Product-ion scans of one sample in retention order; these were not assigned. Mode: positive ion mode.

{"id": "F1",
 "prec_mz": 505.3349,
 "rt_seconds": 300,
 "masses": [505.3344, 499.5483, 498.1541, 478.9444, 444.9144, 416.2650, 413.2609, 408.0240, 388.9375, 384.0289, 377.9408, 369.9869, 362.8860, 350.9210, 346.4220, 343.0889, 341.2298, 332.9975, 324.8495, 301.1295, 298.7043, 289.9903, 282.8144, 262.0190, 259.0157, 254.8636, 252.8808, 236.9753, 228.9079, 223.0448, 186.9815, 185.0916, 172.9825, 171.0115, 131.0000, 126.9477],
 "heights": [100, 9, 7, 8, 7, 8, 7, 8, 7, 7, 10, 10, 7, 7, 11, 7, 10, 7, 8, 12, 7, 7, 10, 7, 8, 7, 9, 9, 7, 8, 8, 9, 10, 8, 7, 11]}

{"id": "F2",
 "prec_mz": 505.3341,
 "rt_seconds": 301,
 "masses": [505.3335, 416.2602, 415.2752, 414.2702, 413.2688, 408.9554, 400.0515, 397.4117, 396.0496, 393.0367, 379.0191, 370.9390, 358.8672, 342.2345, 341.1100, 338.9875, 332.1921, 323.9466, 319.0809, 307.3202, 303.0347, 300.9481, 294.0732, 280.0059, 279.0055, 267.7842, 267.0398, 261.1375, 258.1042, 248.9284, 241.0779, 239.9865, 149.0205, 131.0020, 104.0556, 101.0160],
 "heights": [100, 8, 4, 5, 6, 6, 9, 6, 5, 7, 6, 6, 7, 7, 5, 7, 6, 6, 5, 6, 4, 7, 10, 9, 9, 8, 6, 6, 7, 7, 5, 6, 7, 6, 7, 7]}

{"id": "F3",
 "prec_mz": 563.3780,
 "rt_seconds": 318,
 "masses": [563.3773, 524.8948, 462.8882, 433.8924, 431.9194, 429.0610, 424.9080, 416.9629, 415.9203, 405.9345, 400.9990, 395.4372, 393.1162, 386.9757, 381.9202, 380.2515, 376.8748, 375.0015, 366.0588, 352.8900, 335.0139, 330.1775, 320.9699, 313.9603, 305.0943, 295.9654, 285.1090, 255.0096, 240.9025, 237.9310, 211.0786, 175.0515, 173.0844, 165.0564, 135.0005, 131.0002],
 "heights": [100, 9, 14, 11, 10, 9, 8, 14, 12, 8, 10, 17, 9, 14, 11, 8, 8, 11, 9, 12, 11, 11, 9, 10, 13, 11, 9, 10, 8, 11, 15, 10, 14, 12, 10, 14]}

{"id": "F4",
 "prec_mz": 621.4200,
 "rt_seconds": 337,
 "masses": [621.4190, 619.8192, 573.1551, 567.6049, 541.0082, 540.0000, 530.2698, 527.2026, 525.3419, 490.9838, 477.9882, 476.0778, 471.9617, 463.0042, 458.9196, 455.9816, 448.9241, 428.0450, 424.0688, 402.9166, 393.7515, 389.2163, 382.1577, 361.4185, 303.9915, 302.1399, 268.9476, 264.8975, 262.9243, 232.9441, 225.9671, 217.0763, 184.9836, 163.1212, 133.0032, 103.0646],
 "heights": [100, 12, 12, 9, 11, 11, 10, 11, 10, 9, 10, 9, 9, 11, 13, 10, 13, 9, 11, 13, 11, 9, 11, 10, 11, 14, 9, 11, 11, 11, 14, 12, 11, 9, 9, 11]}

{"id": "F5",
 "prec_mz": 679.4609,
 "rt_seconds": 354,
 "masses": [679.4606, 673.4727, 657.0701, 637.0356, 626.0499, 619.9517, 615.0316, 605.9642, 591.9429, 587.0101, 565.9096, 495.9066, 489.9834, 482.4526, 462.9264, 422.9348, 419.9597, 416.9789, 415.0893, 406.2346, 402.8640, 399.8888, 393.0883, 368.8442, 343.0112, 327.0744, 321.0231, 301.1760, 232.9588, 230.9787, 219.0633, 169.0260, 167.0184, 166.9850, 152.0107, 84.0821],
 "heights": [100, 13, 10, 13, 13, 11, 9, 10, 12, 10, 10, 12, 11, 9, 11, 12, 12, 11, 16, 11, 12, 14, 11, 11, 9, 13, 14, 9, 9, 10, 9, 11, 11, 12, 10, 11]}

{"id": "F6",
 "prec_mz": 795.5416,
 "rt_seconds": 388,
 "masses": [795.5408, 793.6162, 726.9176, 706.9415, 705.1138, 701.0129, 699.9658, 690.4785, 679.8788, 651.0394, 642.9943, 631.0029, 630.9579, 617.7352, 588.9133, 586.9274, 568.9631, 536.8482, 527.2327, 504.9959, 448.6952, 424.0510, 420.8884, 413.2802, 357.1542, 345.0719, 331.0334, 211.1185, 192.0411, 175.0354, 169.0177, 167.0181, 135.0233, 119.0922, 117.0897, 84.0765],
 "heights": [100, 10, 12, 9, 8, 8, 10, 9, 8, 8, 8, 8, 8, 9, 8, 9, 9, 7, 8, 10, 12, 9, 10, 13, 10, 12, 7, 7, 7, 13, 10, 11, 10, 14, 13, 12]}

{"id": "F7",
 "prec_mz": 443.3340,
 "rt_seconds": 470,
 "masses": [443.3358, 440.4425, 436.0063, 405.3174, 397.1661, 395.1008, 368.9661, 368.8401, 342.9926, 342.1390, 341.2057, 325.0031, 322.1815, 311.2815, 295.1891, 257.0801, 230.9786, 213.8165, 211.2632, 198.9089, 196.8731, 191.0700, 176.0657, 175.0329, 166.9875, 133.1015, 126.9676],
 "heights": [100, 5, 6, 7, 8, 7, 9, 5, 8, 9, 5, 8, 4, 7, 6, 7, 6, 10, 5, 5, 6, 5, 10, 7, 8, 7, 9]}

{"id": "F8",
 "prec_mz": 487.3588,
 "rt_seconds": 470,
 "masses": [487.3588, 469.4719, 461.1869, 431.1631, 402.9954, 395.1719, 387.1786, 378.9612, 370.3957, 357.2047, 353.2593, 332.1523, 322.9956, 309.2050, 307.1565, 305.1599, 288.9955, 286.8232, 279.9794, 278.8629, 271.1422, 229.1422, 172.0292, 140.9026],
 "heights": [100, 8, 15, 7, 5, 8, 8, 6, 7, 8, 11, 5, 13, 8, 6, 8, 11, 6, 10, 8, 8, 10, 9, 6]}

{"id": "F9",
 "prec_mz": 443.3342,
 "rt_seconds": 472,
 "masses": [443.3319, 419.1325, 407.1762, 389.8467, 385.1352, 371.1916, 365.1267, 341.1907, 316.9785, 299.2639, 271.1518, 257.2074, 249.0569, 233.2226, 209.8783, 188.0837, 183.1006],
 "heights": [100, 8, 6, 6, 5, 5, 6, 6, 6, 9, 11, 5, 8, 9, 5, 9, 7]}

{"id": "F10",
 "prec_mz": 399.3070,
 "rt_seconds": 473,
 "masses": [399.3097, 396.9565, 381.3258, 379.3757, 379.3215, 355.2090, 341.2830, 332.0620, 302.1325, 301.1451, 259.9730, 240.0576, 222.9051, 211.9429, 198.9119, 197.9262, 184.9725, 159.0838, 155.0057, 148.9745, 135.0743, 121.0989, 120.0053, 116.0768, 114.9231, 81.0709],
 "heights": [100, 6, 8, 11, 6, 8, 10, 5, 10, 8, 16, 10, 9, 4, 6, 11, 8, 9, 8, 8, 13, 12, 6, 13, 13, 14]}

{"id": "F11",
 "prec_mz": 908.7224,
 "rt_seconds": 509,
 "masses": [888.9845, 848.4991, 795.8870, 784.5818, 732.3484, 720.3259, 709.9700, 697.4612, 678.5646, 634.6453, 579.5403, 577.5234, 486.0053, 484.9496, 474.0626, 467.3623, 466.3542, 465.9374, 465.8829, 465.4236, 465.3561, 437.4320, 425.8881, 370.9053, 355.0646, 312.9186, 312.0330, 299.0583, 266.9916, 253.0231, 247.0694, 225.0415, 163.0779, 162.0716, 117.0900, 87.0426],
 "heights": [6, 6, 8, 7, 11, 7, 6, 7, 6, 6, 8, 7, 7, 6, 7, 19, 67, 8, 6, 8, 100, 6, 6, 7, 7, 8, 7, 6, 8, 11, 8, 6, 9, 7, 12, 6]}

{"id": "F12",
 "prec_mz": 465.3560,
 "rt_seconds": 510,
 "masses": [465.3553, 463.5261, 463.3073, 463.0640, 427.7242, 404.3103, 382.2936, 380.9771, 363.2120, 355.2319, 353.2305, 349.8495, 345.2725, 343.7928, 339.7245, 333.0776, 317.9677, 300.6799, 271.2050, 269.9362, 237.9926, 231.1815, 221.9152, 211.0874, 211.0181, 171.0064, 135.0052, 123.1156, 115.0383, 98.0651, 85.1043],
 "heights": [100, 3, 3, 2, 3, 4, 3, 4, 3, 3, 2, 4, 3, 3, 2, 3, 3, 4, 2, 3, 3, 2, 4, 3, 3, 3, 4, 3, 4, 3, 4]}

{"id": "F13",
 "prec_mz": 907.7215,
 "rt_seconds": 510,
 "masses": [904.6599, 886.0652, 813.0449, 763.5103, 758.7991, 741.5013, 732.9568, 671.3035, 660.8986, 658.9886, 645.1910, 636.9113, 583.7213, 523.6299, 503.0872, 493.8113, 467.3708, 466.4669, 466.3608, 465.4222, 465.3551, 397.0363, 374.2169, 373.3483, 371.2387, 370.1249, 369.8037, 328.2084, 326.1301, 318.0103, 312.0402, 270.9694, 262.1672, 224.7792, 224.0139, 106.9615],
 "heights": [6, 10, 6, 10, 9, 6, 6, 8, 11, 6, 9, 6, 7, 7, 8, 9, 8, 6, 48, 16, 100, 6, 6, 6, 6, 7, 9, 8, 8, 7, 6, 6, 7, 8, 13, 7]}

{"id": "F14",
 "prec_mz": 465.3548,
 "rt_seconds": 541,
 "masses": [465.3571, 463.3416, 433.3334, 429.1103, 375.3557, 354.2281, 353.2220, 344.2496, 333.1715, 268.0091, 252.8712, 240.0638, 201.9826, 184.8847, 162.0437, 140.0686, 135.1113],
 "heights": [100, 7, 7, 5, 10, 5, 16, 10, 10, 6, 6, 8, 5, 7, 9, 11, 10]}

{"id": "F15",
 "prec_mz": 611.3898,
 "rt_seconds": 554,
 "masses": [611.3865, 609.8821, 609.3913, 606.2007, 592.5105, 591.3738, 503.3107, 472.0959, 469.1719, 458.1963, 446.7915, 424.7244, 400.8167, 399.2183, 374.9060, 359.2037, 347.7892, 346.7964, 343.7784, 319.2383, 318.8584, 313.3025, 301.1216, 297.8979, 284.8195, 268.8304, 261.1755, 258.1658, 230.1401, 221.1432, 203.1280, 200.1170, 171.0274, 157.1245, 81.0675],
 "heights": [100, 14, 13, 12, 12, 15, 12, 10, 13, 11, 10, 10, 12, 10, 11, 13, 10, 13, 10, 12, 12, 14, 11, 10, 16, 14, 11, 11, 12, 15, 11, 12, 15, 10, 15]}

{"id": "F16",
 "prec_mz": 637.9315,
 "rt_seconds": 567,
 "masses": [637.9354, 618.2514, 589.1759, 583.5198, 565.3623, 555.6295, 546.6456, 514.8737, 472.3419, 430.9207, 429.2716, 399.2260, 395.2638, 385.2263, 381.3848, 342.4047, 342.1951, 336.1979, 328.0537, 320.2157, 279.1724, 234.8961, 229.1398, 222.9649, 204.1257, 203.1223, 188.1034, 184.8891, 181.0438, 175.1321, 175.0465, 145.0819, 139.0660, 133.0812, 88.0583, 87.0446],
 "heights": [52, 62, 53, 48, 62, 53, 44, 57, 47, 45, 47, 100, 46, 50, 57, 61, 50, 54, 49, 50, 55, 47, 66, 78, 54, 52, 69, 43, 49, 90, 49, 88, 55, 50, 53, 55]}

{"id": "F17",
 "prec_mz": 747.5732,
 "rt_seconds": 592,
 "masses": [747.5685, 745.5549, 691.4142, 682.5149, 635.4569, 634.4208, 633.4380, 603.5331, 592.5083, 583.4988, 568.5604, 551.7452, 504.3664, 494.4419, 480.3802, 447.7232, 436.3631, 423.2492, 367.2711, 355.0661, 346.7729, 291.2335, 284.8073, 261.1645, 249.1731, 206.1482, 195.0023, 190.8969, 184.0730, 156.0965, 153.1278, 150.0560, 123.0778, 117.0897, 115.0721, 109.0997],
 "heights": [100, 71, 9, 9, 14, 21, 28, 19, 9, 9, 13, 9, 10, 11, 9, 12, 9, 13, 9, 9, 11, 10, 11, 12, 10, 9, 24, 9, 9, 11, 12, 11, 10, 9, 12, 12]}

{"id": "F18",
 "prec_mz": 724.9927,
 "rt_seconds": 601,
 "masses": [721.5723, 721.4819, 686.4387, 685.4318, 578.5116, 552.5123, 551.5007, 435.2890, 399.2255, 394.7497, 391.3759, 383.8458, 371.1939, 341.1731, 319.2591, 291.2035, 287.1974, 286.1876, 261.2119, 258.1589, 257.0588, 239.0533, 233.1824, 229.2178, 229.1486, 203.1241, 200.1193, 177.9700, 175.1357, 145.0851, 133.0879, 132.0999, 117.0948, 115.0745, 87.0630, 87.0431],
 "heights": [33, 30, 64, 48, 33, 25, 39, 23, 29, 24, 30, 26, 23, 23, 27, 26, 33, 28, 28, 55, 26, 42, 23, 23, 25, 100, 56, 23, 26, 44, 24, 27, 27, 28, 26, 47]}

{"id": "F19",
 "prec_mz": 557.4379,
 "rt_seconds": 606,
 "masses": [557.4382, 555.4182, 555.3735, 554.8823, 554.4070, 536.2050, 517.4432, 515.3189, 513.3542, 503.2877, 501.2828, 486.3560, 453.0019, 424.3756, 346.7811, 336.9270, 326.3059, 304.8306, 299.2406, 291.8315, 286.0330, 285.8279, 284.8228, 282.8111, 259.1629, 242.8472, 239.1470, 226.8673, 223.0597, 199.0551, 184.8863, 176.0631, 174.9937, 144.1351, 133.0833, 132.0077],
 "heights": [100, 8, 10, 12, 10, 10, 11, 20, 12, 14, 10, 8, 8, 11, 9, 10, 8, 16, 12, 10, 11, 15, 8, 10, 10, 10, 13, 10, 8, 11, 12, 13, 13, 11, 10, 13]}

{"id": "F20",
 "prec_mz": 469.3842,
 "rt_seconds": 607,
 "masses": [469.3853, 467.5362, 467.3299, 467.2053, 466.5438, 429.3041, 427.3251, 427.2881, 416.3300, 413.2488, 381.3378, 363.8106, 355.0818, 330.1848, 311.0820, 284.2605, 270.3249, 267.1020, 249.8676, 247.8761, 246.8069, 242.8472, 200.9640, 200.8654, 190.9000, 184.8861, 157.0844, 137.0664],
 "heights": [100, 6, 6, 24, 8, 11, 8, 9, 7, 7, 8, 7, 14, 9, 8, 10, 11, 9, 5, 8, 13, 7, 9, 5, 9, 11, 21, 8]}

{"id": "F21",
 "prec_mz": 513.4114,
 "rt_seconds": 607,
 "masses": [513.4112, 497.5021, 495.4955, 469.3049, 453.2387, 439.1257, 428.2379, 421.2525, 415.8190, 383.7017, 381.7960, 370.8248, 362.9012, 344.8254, 342.7721, 336.8029, 318.7869, 302.7965, 285.8144, 283.2926, 283.2617, 281.8724, 256.2556, 214.1657, 205.1936, 171.1441, 169.8954, 163.8811, 162.9231, 157.0844, 146.9386, 106.9655, 90.9753],
 "heights": [100, 9, 9, 9, 16, 9, 16, 8, 14, 11, 11, 13, 9, 10, 11, 10, 14, 11, 17, 8, 14, 10, 10, 14, 14, 16, 9, 12, 11, 14, 12, 11, 13]}

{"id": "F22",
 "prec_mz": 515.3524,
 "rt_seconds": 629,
 "masses": [515.3517, 513.3831, 512.5424, 512.3849, 471.2693, 470.3160, 469.3158, 469.2647, 445.2740, 430.9811, 369.1262, 348.8081, 345.0498, 337.8037, 331.8188, 325.7988, 319.8020, 298.2708, 256.2597, 247.0999, 243.8513, 223.0264, 216.9204, 213.1656, 197.0737, 193.0728, 192.0714, 190.9022, 184.8857, 181.9618, 176.0738, 164.9666, 162.0535, 159.0008, 107.9647, 87.0980],
 "heights": [100, 14, 5, 8, 12, 8, 13, 10, 13, 6, 8, 17, 10, 9, 10, 10, 10, 8, 14, 14, 14, 8, 10, 9, 13, 14, 10, 7, 12, 12, 15, 10, 9, 10, 10, 13]}

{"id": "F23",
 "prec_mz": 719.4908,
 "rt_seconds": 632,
 "masses": [719.4904, 715.5149, 684.4647, 676.5148, 646.9282, 580.5403, 579.5168, 578.6260, 578.5247, 577.5203, 576.5044, 567.4572, 507.8330, 487.3117, 478.7265, 416.8734, 397.2021, 380.7670, 374.7511, 367.1662, 344.7587, 337.9602, 297.9521, 283.3225, 272.1942, 264.1760, 258.1588, 235.1669, 234.1772, 233.9035, 226.9569, 200.1193, 177.1135, 132.1035, 115.0723, 87.0388],
 "heights": [35, 9, 9, 9, 12, 9, 11, 12, 49, 100, 20, 9, 11, 11, 9, 9, 9, 9, 10, 9, 9, 9, 10, 9, 10, 9, 10, 9, 10, 9, 8, 10, 25, 10, 10, 10]}

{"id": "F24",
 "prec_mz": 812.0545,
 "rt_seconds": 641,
 "masses": [809.5682, 809.5173, 808.9744, 761.5944, 749.4965, 735.5047, 645.2970, 617.4951, 589.5424, 585.4034, 541.2300, 519.9879, 476.2944, 475.2819, 435.9200, 432.3413, 430.8297, 429.2838, 423.7740, 418.2673, 321.2302, 319.2108, 287.1841, 274.2121, 261.1382, 257.9132, 255.1575, 234.8869, 229.1379, 215.1660, 203.1229, 200.1214, 175.1332, 157.1169, 88.0511, 87.0432],
 "heights": [29, 44, 26, 23, 24, 24, 26, 28, 26, 23, 24, 24, 27, 28, 25, 33, 24, 28, 23, 32, 26, 27, 77, 25, 23, 24, 26, 26, 56, 30, 51, 100, 27, 23, 25, 54]}

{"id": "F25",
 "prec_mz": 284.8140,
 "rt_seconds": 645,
 "masses": [268.2964, 202.0838, 201.0717, 200.0678, 199.1229, 197.7898, 189.0865, 188.0692, 187.0594, 186.8597, 186.0531, 183.0638, 177.0699, 176.0635, 175.0627, 174.0596, 162.0518, 160.0763, 158.9690, 158.9365, 147.0667, 146.0598, 140.8324, 136.0747, 133.0515, 130.0669, 121.0730, 118.0667],
 "heights": [4, 8, 8, 9, 6, 8, 9, 12, 7, 7, 100, 9, 3, 5, 40, 4, 6, 7, 4, 8, 16, 22, 5, 6, 8, 8, 8, 6]}

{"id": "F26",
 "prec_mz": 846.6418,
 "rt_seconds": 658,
 "masses": [846.6393, 845.0995, 845.0489, 844.8088, 844.6379, 844.5661, 844.0509, 843.6255, 843.5520, 815.0242, 805.5005, 802.2484, 785.0386, 694.0634, 617.5740, 598.0098, 546.1851, 532.9830, 499.0999, 448.7259, 441.8546, 430.7058, 425.2321, 403.7388, 377.8521, 281.1820, 281.0520, 249.1831, 226.9527, 198.0999, 181.9462, 166.1283, 132.9871, 115.0532, 90.9772, 87.0444],
 "heights": [100, 24, 25, 13, 13, 57, 68, 25, 63, 13, 12, 14, 13, 13, 12, 12, 14, 15, 12, 13, 12, 14, 13, 12, 11, 14, 14, 19, 15, 12, 14, 18, 12, 15, 19, 14]}

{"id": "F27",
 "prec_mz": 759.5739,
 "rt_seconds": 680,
 "masses": [759.5737, 757.6177, 757.4796, 757.0159, 728.4697, 649.4395, 648.4393, 647.4374, 599.2357, 552.5174, 535.3257, 534.9952, 529.4139, 487.3299, 436.7713, 423.2462, 404.7941, 358.9208, 325.1973, 319.2096, 316.2083, 292.2223, 265.1401, 254.0678, 231.1906, 226.9508, 216.9312, 214.1339, 203.1251, 162.0464, 157.1243, 157.1019, 115.0767, 89.0572, 87.0418, 61.9343],
 "heights": [100, 9, 12, 8, 7, 6, 10, 6, 7, 7, 11, 7, 7, 7, 7, 7, 7, 6, 9, 7, 7, 8, 7, 7, 7, 7, 7, 8, 13, 8, 7, 8, 8, 7, 7, 8]}

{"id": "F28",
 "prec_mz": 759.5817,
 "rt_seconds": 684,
 "masses": [759.5807, 758.0104, 714.5911, 714.4954, 701.4884, 669.9439, 647.4603, 632.8383, 627.7077, 588.5044, 561.8217, 556.7864, 544.9446, 531.3450, 467.2346, 458.8417, 450.2886, 422.8975, 412.8722, 394.2513, 392.2959, 347.8024, 332.2133, 306.1706, 302.0175, 290.9615, 283.2647, 272.8890, 267.1235, 263.0066, 261.1724, 161.0192, 132.1023, 120.9905, 109.1007, 87.0462],
 "heights": [100, 6, 6, 8, 6, 6, 13, 7, 7, 6, 7, 6, 7, 8, 6, 6, 8, 6, 7, 7, 6, 7, 9, 6, 6, 7, 7, 6, 6, 6, 8, 6, 8, 7, 6, 7]}

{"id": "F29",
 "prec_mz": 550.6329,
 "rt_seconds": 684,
 "masses": [550.6346, 548.5936, 527.3749, 516.2448, 510.9960, 489.4553, 452.0917, 425.0261, 421.4189, 417.4128, 399.2365, 389.9448, 367.0779, 346.2100, 328.1171, 296.3371, 284.1788, 268.2684, 258.2759, 239.8594, 218.9188, 216.9255, 204.0605, 201.0106, 199.1239, 189.0628, 184.8889, 176.0656, 175.9694, 150.9306, 149.0195, 135.0011, 107.9679, 90.9785, 89.0597, 82.9347],
 "heights": [100, 10, 9, 10, 9, 10, 9, 12, 9, 11, 9, 9, 10, 9, 8, 9, 11, 21, 8, 10, 13, 10, 8, 13, 13, 9, 10, 22, 10, 13, 15, 10, 23, 13, 12, 10]}

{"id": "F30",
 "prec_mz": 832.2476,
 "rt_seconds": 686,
 "masses": [762.5039, 731.0038, 646.9485, 581.9109, 578.1286, 534.1898, 524.2158, 505.1571, 503.1181, 500.8947, 496.7743, 447.1007, 429.0952, 417.0309, 415.0373, 400.9861, 373.0729, 359.0672, 358.0573, 356.0732, 355.1086, 355.0685, 344.9719, 343.1797, 299.0596, 298.0403, 295.1097, 259.9078, 246.1221, 239.0952, 226.9540, 225.0520, 174.0574, 158.9623, 149.0679, 117.0908],
 "heights": [13, 13, 13, 13, 14, 16, 13, 12, 16, 12, 14, 12, 32, 19, 29, 12, 13, 14, 12, 25, 14, 100, 12, 12, 30, 13, 31, 13, 16, 39, 13, 13, 14, 11, 12, 12]}

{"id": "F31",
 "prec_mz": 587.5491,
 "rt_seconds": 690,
 "masses": [587.5441, 584.5535, 584.3901, 583.3813, 565.7697, 506.4782, 492.2408, 464.2634, 459.3279, 431.2474, 405.9716, 385.2307, 382.4615, 369.3114, 312.3815, 312.3499, 312.0373, 308.8638, 307.7817, 302.0125, 295.2177, 294.2450, 284.2914, 270.8521, 256.2944, 226.9540, 216.9204, 184.9785, 184.8866, 180.9879, 177.1255, 176.0614, 175.2283, 158.9665, 147.9794, 132.9896],
 "heights": [100, 8, 10, 10, 8, 9, 9, 8, 8, 8, 9, 8, 8, 8, 9, 8, 12, 9, 10, 9, 10, 10, 8, 8, 10, 13, 11, 9, 8, 8, 13, 16, 10, 11, 10, 10]}

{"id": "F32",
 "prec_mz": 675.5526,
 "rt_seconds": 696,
 "masses": [675.5490, 673.6493, 673.5313, 672.3651, 663.7535, 637.9754, 625.0119, 607.0277, 563.9072, 563.4258, 561.0077, 541.2070, 467.9107, 450.2828, 439.1470, 436.2647, 434.3070, 431.2891, 411.2714, 389.0280, 371.1583, 346.0228, 343.1371, 342.9161, 337.8072, 288.8745, 270.8549, 261.1672, 242.8381, 218.9137, 216.9169, 211.0326, 176.0869, 175.1438, 157.1294, 132.9848],
 "heights": [100, 13, 62, 15, 12, 12, 11, 12, 12, 18, 12, 11, 11, 12, 13, 14, 10, 15, 13, 15, 11, 13, 13, 11, 13, 11, 14, 13, 11, 11, 12, 14, 18, 12, 13, 10]}

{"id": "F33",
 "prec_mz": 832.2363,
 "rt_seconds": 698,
 "masses": [832.2308, 577.1235, 505.0925, 504.1036, 503.1005, 478.9547, 433.0429, 430.0804, 429.0883, 419.9880, 415.0341, 373.0821, 361.0205, 360.1360, 359.0255, 358.0668, 357.0664, 356.0708, 355.1360, 355.0661, 310.0503, 309.0045, 303.0128, 300.0605, 299.0607, 295.1021, 285.0150, 284.0276, 282.0513, 281.0520, 239.0924, 225.0438, 221.0803, 158.9645, 149.0428, 115.1080],
 "heights": [12, 10, 9, 10, 24, 9, 8, 14, 23, 16, 12, 14, 9, 8, 16, 16, 30, 39, 12, 100, 10, 8, 12, 11, 44, 26, 8, 8, 12, 26, 35, 20, 22, 9, 13, 8]}

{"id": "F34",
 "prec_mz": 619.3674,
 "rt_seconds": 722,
 "masses": [619.3679, 617.4067, 616.5789, 615.6127, 599.2361, 583.5728, 573.3719, 561.3612, 522.9800, 485.3662, 457.2732, 439.8640, 413.1888, 407.0013, 400.8126, 399.2857, 391.2586, 368.2115, 367.1785, 336.9311, 312.1844, 308.1651, 272.9005, 241.0973, 237.0705, 226.9497, 218.9197, 216.9270, 211.0847, 184.9756, 176.0635, 158.9668, 120.0034, 118.0969, 101.9777, 82.9432],
 "heights": [100, 11, 18, 12, 15, 14, 19, 13, 12, 11, 14, 11, 13, 12, 13, 16, 11, 12, 12, 11, 14, 11, 11, 11, 14, 32, 16, 12, 14, 13, 11, 16, 12, 13, 10, 14]}

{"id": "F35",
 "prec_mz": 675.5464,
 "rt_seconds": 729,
 "masses": [675.5527, 673.5436, 641.3010, 615.5971, 615.0350, 609.8693, 608.0247, 576.6942, 562.4195, 561.3998, 557.0149, 534.9196, 523.2730, 504.0577, 489.1553, 454.1095, 450.8365, 439.1451, 434.2513, 415.9068, 386.9862, 371.1589, 353.9128, 350.2238, 323.1594, 304.9684, 300.9097, 273.9872, 270.9879, 261.0055, 244.0902, 225.1033, 175.0326, 158.9643, 141.9875, 106.9651],
 "heights": [100, 29, 12, 11, 11, 11, 12, 14, 11, 13, 11, 10, 12, 11, 12, 12, 10, 14, 12, 10, 10, 11, 9, 13, 11, 12, 10, 11, 12, 11, 12, 9, 15, 15, 15, 11]}

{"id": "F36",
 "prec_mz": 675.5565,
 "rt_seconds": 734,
 "masses": [675.5504, 673.5386, 673.0519, 657.3679, 632.4050, 631.5005, 631.4021, 629.5786, 628.3920, 611.7791, 601.9748, 591.3646, 564.4291, 563.4343, 561.4013, 545.1182, 496.3423, 480.1079, 467.2065, 450.3665, 427.3549, 413.0317, 404.9801, 389.1737, 379.0013, 370.1255, 282.8686, 282.3105, 270.9862, 269.9890, 226.9516, 200.9645, 167.0113, 158.9606, 151.1448, 87.0428],
 "heights": [100, 28, 10, 11, 10, 10, 12, 13, 15, 10, 11, 13, 18, 20, 11, 14, 14, 10, 11, 10, 9, 12, 14, 13, 10, 9, 12, 15, 10, 15, 13, 10, 13, 10, 12, 18]}

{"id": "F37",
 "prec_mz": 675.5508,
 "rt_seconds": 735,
 "masses": [675.5519, 673.5334, 672.4498, 641.4536, 611.3935, 590.9807, 564.4444, 561.4099, 541.8952, 503.8313, 470.0753, 464.5488, 443.1880, 439.1544, 435.2803, 434.2855, 371.1640, 364.8461, 329.1413, 312.0396, 299.9938, 281.1916, 272.2039, 265.1818, 204.0417, 203.1425, 203.1198, 200.9515, 176.0628, 175.9547, 162.0479, 162.0183, 161.0153, 105.0089, 99.0775, 90.9770],
 "heights": [100, 19, 8, 12, 10, 10, 9, 8, 11, 10, 9, 8, 9, 8, 15, 9, 9, 11, 8, 9, 10, 9, 9, 8, 10, 9, 12, 12, 12, 14, 9, 10, 10, 10, 9, 13]}

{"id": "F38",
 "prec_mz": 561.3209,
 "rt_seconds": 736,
 "masses": [561.3196, 559.5110, 559.4317, 559.3757, 557.6191, 538.3538, 510.7467, 457.2557, 428.8323, 367.8466, 327.3318, 310.3109, 289.0686, 287.9620, 286.9870, 282.2797, 278.2479, 267.2630, 244.1332, 242.8396, 234.9342, 226.9458, 220.9761, 201.9505, 198.8577, 183.0624, 177.1346, 176.0647, 175.0328, 163.0225, 158.9673, 135.0047, 120.9802, 107.9665, 96.9241, 80.9506],
 "heights": [70, 100, 15, 36, 11, 10, 12, 13, 10, 12, 12, 13, 10, 13, 13, 14, 11, 12, 16, 11, 10, 21, 14, 16, 14, 16, 16, 11, 11, 12, 11, 12, 12, 15, 12, 10]}

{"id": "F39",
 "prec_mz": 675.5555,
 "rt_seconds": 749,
 "masses": [675.5585, 673.5361, 653.5737, 640.4166, 631.4099, 619.0014, 613.3249, 605.0638, 564.4280, 563.4282, 561.4206, 561.3500, 544.4337, 542.9457, 451.3012, 449.1920, 439.1558, 427.3156, 406.8389, 404.9925, 333.6639, 304.0105, 299.1840, 227.9600, 225.8966, 221.2122, 218.9161, 217.0190, 212.0805, 200.9503, 176.0712, 175.0330, 158.9622, 146.9974, 134.0215, 83.1085],
 "heights": [100, 17, 12, 16, 13, 11, 13, 12, 12, 26, 27, 12, 12, 11, 14, 16, 11, 17, 11, 16, 14, 12, 15, 27, 18, 16, 11, 13, 13, 18, 30, 12, 12, 13, 14, 15]}

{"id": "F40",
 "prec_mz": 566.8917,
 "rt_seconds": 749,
 "masses": [565.3843, 564.6206, 499.4494, 499.2228, 429.2204, 384.8578, 360.9445, 345.1600, 344.1414, 323.9564, 311.3132, 310.3601, 297.9818, 284.3059, 283.2792, 282.2776, 279.0045, 261.0370, 257.9116, 226.9492, 216.9223, 207.0158, 204.9871, 204.9102, 200.9541, 195.0991, 184.8847, 162.9089, 161.0215, 159.9663, 158.9643, 135.0037, 128.0596, 107.9719, 90.9747, 82.9871],
 "heights": [19, 18, 16, 19, 16, 20, 15, 17, 15, 15, 17, 22, 15, 17, 20, 31, 16, 17, 16, 100, 14, 20, 19, 14, 15, 15, 31, 21, 18, 25, 15, 16, 25, 15, 54, 23]}

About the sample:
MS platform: maXis
Run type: blank
Study: CF Strains Todd Hewitt Agar
